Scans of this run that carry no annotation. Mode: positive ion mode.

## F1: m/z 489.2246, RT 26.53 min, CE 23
x <- c(70.053, 113.029, 131.002, 261.094, 266.789, 314.383, 418.997, 489.225)
int <- c(0.018, 0.019, 0.017, 0.016, 0.019, 0.020, 0.031, 1.000)

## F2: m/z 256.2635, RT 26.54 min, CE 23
x <- c(256.263)
int <- c(1.000)

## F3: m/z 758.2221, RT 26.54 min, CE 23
x <- c(184.074, 221.084, 239.095, 281.051, 299.062, 355.070, 359.028, 415.037, 429.089, 503.108)
int <- c(0.194, 0.175, 0.172, 0.311, 1.000, 0.423, 0.365, 0.400, 0.708, 0.555)

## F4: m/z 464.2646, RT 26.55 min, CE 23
x <- c(56.264, 58.362, 77.838, 82.915, 85.158, 110.699, 118.633, 174.917, 202.089, 230.666)
int <- c(0.531, 0.560, 0.541, 0.525, 0.468, 0.496, 0.483, 0.494, 1.000, 0.491)

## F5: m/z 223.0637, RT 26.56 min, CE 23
x <- c(72.090, 76.068, 188.216, 201.196, 202.066, 204.990, 207.032, 223.064)
int <- c(0.072, 0.075, 0.075, 0.071, 0.155, 0.077, 0.102, 1.000)

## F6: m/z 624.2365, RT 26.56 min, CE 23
x <- c(77.997, 160.200, 202.066, 221.084, 239.095, 290.202, 295.104, 369.123, 453.323, 546.206)
int <- c(0.529, 0.559, 0.948, 0.901, 1.000, 0.536, 0.656, 0.745, 0.544, 0.579)

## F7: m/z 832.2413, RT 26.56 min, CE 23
x <- c(107.967, 144.047, 202.089, 239.095, 281.052, 299.062, 322.175, 355.070, 359.030, 429.089)
int <- c(0.130, 0.119, 0.187, 0.166, 0.149, 0.363, 0.117, 1.000, 0.121, 0.188)

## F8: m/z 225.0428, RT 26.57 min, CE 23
x <- c(87.983, 225.043)
int <- c(0.159, 1.000)

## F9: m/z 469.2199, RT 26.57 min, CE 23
x <- c(86.934, 113.101, 174.094, 188.911, 443.818, 452.115, 469.219)
int <- c(0.116, 0.096, 0.090, 0.105, 0.112, 0.103, 1.000)

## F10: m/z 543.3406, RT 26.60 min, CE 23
x <- c(89.060, 105.070, 161.856, 289.690, 374.841, 394.668)
int <- c(0.445, 1.000, 0.530, 0.523, 0.522, 0.494)

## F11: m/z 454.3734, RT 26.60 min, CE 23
x <- c(89.060, 133.086, 380.402)
int <- c(0.896, 1.000, 0.567)

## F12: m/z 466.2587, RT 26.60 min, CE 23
x <- c(83.050, 165.015, 187.097, 325.329)
int <- c(0.832, 0.831, 1.000, 0.774)

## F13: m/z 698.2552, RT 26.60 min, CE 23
x <- c(88.897, 135.967, 221.084, 239.094, 295.104, 299.063, 369.123, 428.843, 534.710)
int <- c(0.450, 0.488, 0.598, 0.807, 0.678, 0.474, 1.000, 0.479, 0.440)

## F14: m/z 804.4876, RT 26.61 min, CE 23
x <- c(89.060, 105.070, 107.932, 107.967, 133.086, 135.895, 225.128, 373.218, 637.337, 787.463)
int <- c(0.901, 0.519, 0.360, 0.553, 1.000, 0.380, 0.697, 0.397, 0.489, 0.437)

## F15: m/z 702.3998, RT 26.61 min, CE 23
x <- c(89.060, 133.086, 194.794, 227.018, 631.708)
int <- c(0.782, 1.000, 0.421, 0.446, 0.433)

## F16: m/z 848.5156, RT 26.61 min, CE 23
x <- c(89.060, 105.070, 133.086, 202.089)
int <- c(0.620, 0.718, 1.000, 0.649)

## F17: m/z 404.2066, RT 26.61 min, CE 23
x <- c(100.069, 215.070, 230.143, 343.021, 367.235, 392.891)
int <- c(0.864, 0.814, 0.896, 1.000, 0.915, 0.874)

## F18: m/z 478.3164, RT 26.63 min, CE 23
x <- c(59.889, 60.023, 63.990, 112.058, 191.771, 211.002, 268.944, 348.160)
int <- c(0.714, 0.777, 0.722, 0.735, 0.747, 0.737, 1.000, 0.968)

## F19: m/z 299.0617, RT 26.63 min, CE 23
x <- c(69.958, 72.052, 89.925, 185.948, 225.127, 281.052, 299.062)
int <- c(0.229, 0.236, 0.292, 0.222, 0.680, 0.244, 1.000)

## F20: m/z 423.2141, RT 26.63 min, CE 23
x <- c(78.032, 89.060, 133.086, 159.021, 163.208, 188.853, 192.104, 268.046, 423.214)
int <- c(0.020, 0.045, 0.028, 0.019, 0.015, 0.015, 0.015, 0.016, 1.000)

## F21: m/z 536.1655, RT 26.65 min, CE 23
x <- c(111.140, 150.065, 167.056, 225.069, 281.052, 299.061, 372.258, 415.038, 483.765, 503.109)
int <- c(0.211, 0.230, 0.280, 0.193, 0.365, 1.000, 0.204, 0.362, 0.206, 0.355)

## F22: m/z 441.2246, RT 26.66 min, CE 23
x <- c(51.910, 55.961, 64.978, 223.023, 441.224)
int <- c(0.018, 0.014, 0.016, 0.013, 1.000)

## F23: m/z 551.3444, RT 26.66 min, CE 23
x <- c(59.047, 105.070, 129.151, 129.158, 185.959, 339.986)
int <- c(0.551, 1.000, 0.635, 0.505, 0.494, 0.602)

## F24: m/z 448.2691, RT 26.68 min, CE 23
x <- c(75.015, 81.882, 163.092, 249.808, 255.735, 369.312)
int <- c(0.875, 0.770, 0.949, 0.892, 0.791, 1.000)

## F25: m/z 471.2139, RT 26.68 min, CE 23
x <- c(280.070, 313.017, 349.937, 405.320, 459.375, 471.214)
int <- c(0.031, 0.037, 0.035, 0.033, 0.029, 1.000)

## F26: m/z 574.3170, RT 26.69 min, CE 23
x <- c(105.070, 128.010, 183.130, 187.164, 351.126)
int <- c(1.000, 0.674, 0.628, 0.636, 0.604)

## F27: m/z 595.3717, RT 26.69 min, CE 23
x <- c(202.089, 251.002, 509.187, 572.278)
int <- c(1.000, 0.559, 0.605, 0.705)

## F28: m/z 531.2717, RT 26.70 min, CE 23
x <- c(76.894, 77.915, 89.917, 154.845, 214.042, 280.282, 415.897, 465.537, 531.272)
int <- c(0.036, 0.036, 0.040, 0.044, 0.035, 0.037, 0.045, 0.035, 1.000)

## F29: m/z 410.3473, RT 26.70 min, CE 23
x <- c(175.219, 208.197, 306.715, 335.292, 360.796)
int <- c(0.815, 0.965, 0.875, 0.822, 1.000)

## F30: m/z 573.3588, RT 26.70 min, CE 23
x <- c(88.988, 105.070, 118.838, 133.086)
int <- c(0.288, 1.000, 0.334, 0.392)

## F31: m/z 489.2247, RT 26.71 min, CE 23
x <- c(98.106, 106.981, 193.019, 197.157, 219.164, 221.189, 326.005, 489.225)
int <- c(0.023, 0.020, 0.026, 0.021, 0.023, 0.020, 0.023, 1.000)

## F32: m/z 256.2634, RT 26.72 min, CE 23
x <- c(256.263)
int <- c(1.000)

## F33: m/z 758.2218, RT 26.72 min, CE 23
x <- c(221.084, 239.095, 281.051, 299.062, 341.018, 355.070, 359.029, 415.037, 429.089, 503.107)
int <- c(0.166, 0.241, 0.390, 1.000, 0.131, 0.336, 0.306, 0.478, 0.600, 0.468)

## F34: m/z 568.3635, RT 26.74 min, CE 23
x <- c(65.713, 68.008, 76.280, 82.412, 84.253, 89.781, 112.391, 119.161, 123.330, 215.443)
int <- c(0.817, 0.923, 0.832, 0.756, 1.000, 0.802, 0.904, 0.769, 0.775, 0.850)

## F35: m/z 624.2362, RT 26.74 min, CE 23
x <- c(77.106, 82.954, 137.915, 173.947, 221.084, 295.103, 369.121, 377.981, 412.746, 435.885)
int <- c(0.538, 0.511, 0.518, 0.532, 1.000, 0.968, 0.724, 0.511, 0.508, 0.499)

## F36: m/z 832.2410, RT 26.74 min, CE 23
x <- c(107.967, 131.987, 154.062, 161.087, 221.085, 281.051, 299.062, 355.070, 389.968, 431.124)
int <- c(0.091, 0.094, 0.087, 0.079, 0.139, 0.143, 0.283, 1.000, 0.097, 0.086)

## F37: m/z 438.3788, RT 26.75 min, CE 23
x <- c(77.921, 78.043, 89.060, 224.016, 227.799, 239.149, 411.289)
int <- c(0.348, 0.338, 0.523, 0.329, 0.333, 1.000, 0.322)

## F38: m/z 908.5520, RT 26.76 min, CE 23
x <- c(105.070, 133.086, 152.188, 202.089, 203.070, 275.776, 329.191, 569.480, 594.418, 908.556)
int <- c(0.705, 0.983, 0.481, 1.000, 0.475, 0.500, 0.550, 0.516, 0.462, 0.527)

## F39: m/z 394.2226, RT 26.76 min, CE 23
x <- c(52.095, 57.806, 84.659, 84.907, 96.103, 126.181, 153.862, 187.574, 223.592)
int <- c(0.960, 0.841, 0.819, 0.851, 0.866, 0.867, 1.000, 0.909, 0.878)

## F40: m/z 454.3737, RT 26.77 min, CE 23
x <- c(57.961, 89.060, 131.104, 133.086, 175.181, 224.882, 390.027, 390.318, 437.348)
int <- c(0.345, 0.493, 0.390, 0.712, 0.440, 0.336, 0.352, 0.368, 1.000)

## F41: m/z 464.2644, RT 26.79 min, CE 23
x <- c(56.145, 76.764, 78.381, 95.365, 106.353, 155.655, 182.333, 184.352, 222.492, 231.098)
int <- c(0.895, 0.993, 0.931, 0.869, 0.909, 1.000, 0.959, 0.927, 0.999, 0.838)

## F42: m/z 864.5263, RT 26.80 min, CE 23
x <- c(105.070, 130.143, 133.086, 180.939, 466.716, 617.042)
int <- c(1.000, 0.615, 0.951, 0.598, 0.678, 0.625)

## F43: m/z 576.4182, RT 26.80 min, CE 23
x <- c(65.997, 73.020, 102.128, 111.977, 222.197, 223.002, 231.050, 355.070)
int <- c(0.219, 0.213, 1.000, 0.198, 0.213, 0.239, 0.214, 0.344)

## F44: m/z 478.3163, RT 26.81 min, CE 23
x <- c(58.444, 71.885, 73.578, 134.650, 137.759, 155.625, 165.992, 172.201, 182.333, 186.552)
int <- c(0.828, 1.000, 0.772, 0.896, 0.809, 0.871, 0.954, 0.785, 0.934, 0.793)

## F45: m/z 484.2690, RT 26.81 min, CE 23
x <- c(67.983, 89.060, 133.086, 278.724, 327.201, 467.357, 484.274)
int <- c(0.140, 0.400, 0.268, 0.125, 0.179, 0.204, 1.000)

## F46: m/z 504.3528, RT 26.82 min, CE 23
x <- c(200.065, 217.951, 299.062, 300.063, 327.196, 417.037, 424.084, 497.910)
int <- c(0.884, 0.897, 0.942, 0.915, 1.000, 0.924, 0.826, 0.895)

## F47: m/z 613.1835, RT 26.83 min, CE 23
x <- c(83.985, 202.948, 203.244, 229.274, 355.070, 356.070, 357.067, 358.067, 581.233, 613.180)
int <- c(0.313, 0.353, 0.315, 0.314, 0.384, 0.644, 0.901, 1.000, 0.404, 0.395)

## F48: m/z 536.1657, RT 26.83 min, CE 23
x <- c(281.052, 299.062, 348.853, 415.037, 466.473, 503.108)
int <- c(0.400, 1.000, 0.232, 0.465, 0.275, 0.519)

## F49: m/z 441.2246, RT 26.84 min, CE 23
x <- c(59.056, 72.953, 89.059, 98.128, 103.925, 111.117, 123.958, 312.042, 355.213, 441.225)
int <- c(0.013, 0.012, 0.018, 0.013, 0.014, 0.015, 0.012, 0.013, 0.014, 1.000)

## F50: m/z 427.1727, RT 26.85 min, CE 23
x <- c(51.954, 171.918, 202.066, 347.687, 427.172)
int <- c(0.049, 0.048, 0.093, 0.054, 1.000)

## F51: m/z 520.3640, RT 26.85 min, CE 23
x <- c(76.975, 109.911, 150.150, 202.066, 451.296)
int <- c(0.509, 0.563, 0.552, 1.000, 0.559)

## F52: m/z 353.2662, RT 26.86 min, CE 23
x <- c(223.147, 281.292, 353.267)
int <- c(0.038, 0.041, 1.000)

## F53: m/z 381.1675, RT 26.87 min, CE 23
x <- c(101.922, 124.833, 210.958, 314.879, 327.059, 381.167)
int <- c(0.017, 0.017, 0.019, 0.020, 0.019, 1.000)

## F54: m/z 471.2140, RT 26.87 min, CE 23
x <- c(53.260, 53.410, 66.573, 73.711, 89.997, 118.240, 150.276, 152.321, 274.632, 471.215)
int <- c(0.072, 0.077, 0.068, 0.076, 0.072, 0.077, 0.085, 0.071, 0.077, 1.000)

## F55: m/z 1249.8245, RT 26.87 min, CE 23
x <- c(141.785, 181.566, 190.834, 218.728, 253.718)
int <- c(0.731, 1.000, 0.812, 0.854, 0.710)

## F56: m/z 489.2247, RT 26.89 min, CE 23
x <- c(72.957, 82.077, 152.993, 166.211, 276.986, 457.328, 489.225)
int <- c(0.022, 0.023, 0.023, 0.027, 0.024, 0.027, 1.000)

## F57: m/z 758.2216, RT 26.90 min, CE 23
x <- c(184.074, 221.085, 239.095, 281.051, 299.062, 355.069, 359.028, 415.037, 429.088, 503.107)
int <- c(0.143, 0.188, 0.223, 0.298, 1.000, 0.349, 0.356, 0.440, 0.607, 0.569)

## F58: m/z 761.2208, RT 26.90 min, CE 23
x <- c(88.978, 179.933, 184.073, 299.063, 300.063, 301.058, 313.112, 430.091, 505.107, 506.103)
int <- c(0.057, 0.053, 1.000, 0.096, 0.095, 0.088, 0.052, 0.068, 0.074, 0.077)

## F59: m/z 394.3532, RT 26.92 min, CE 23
x <- c(230.016, 230.032, 313.908)
int <- c(1.000, 0.930, 0.923)

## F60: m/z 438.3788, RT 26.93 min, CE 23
x <- c(66.057, 87.056, 88.978, 162.127, 239.148, 371.883)
int <- c(0.318, 0.405, 0.359, 0.344, 1.000, 0.317)

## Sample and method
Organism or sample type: Homo sapiens
Mass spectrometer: Thermo Orbitrap Exploris 240
Preparation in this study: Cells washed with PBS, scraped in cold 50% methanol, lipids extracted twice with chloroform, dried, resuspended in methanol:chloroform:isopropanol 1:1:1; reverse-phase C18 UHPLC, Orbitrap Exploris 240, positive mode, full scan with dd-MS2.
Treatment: HCMV infection (TB40/E-GFP)
Strain: HFF-hTERT fibroblasts
Material: cultured fibroblast cells
Time: 72 hours post infection
Sample: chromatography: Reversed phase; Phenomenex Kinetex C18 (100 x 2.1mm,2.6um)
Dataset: Measuring PC synthesis via Land Cycle in HCMV infected fibroblasts using labeled LPC(17:0).
Repository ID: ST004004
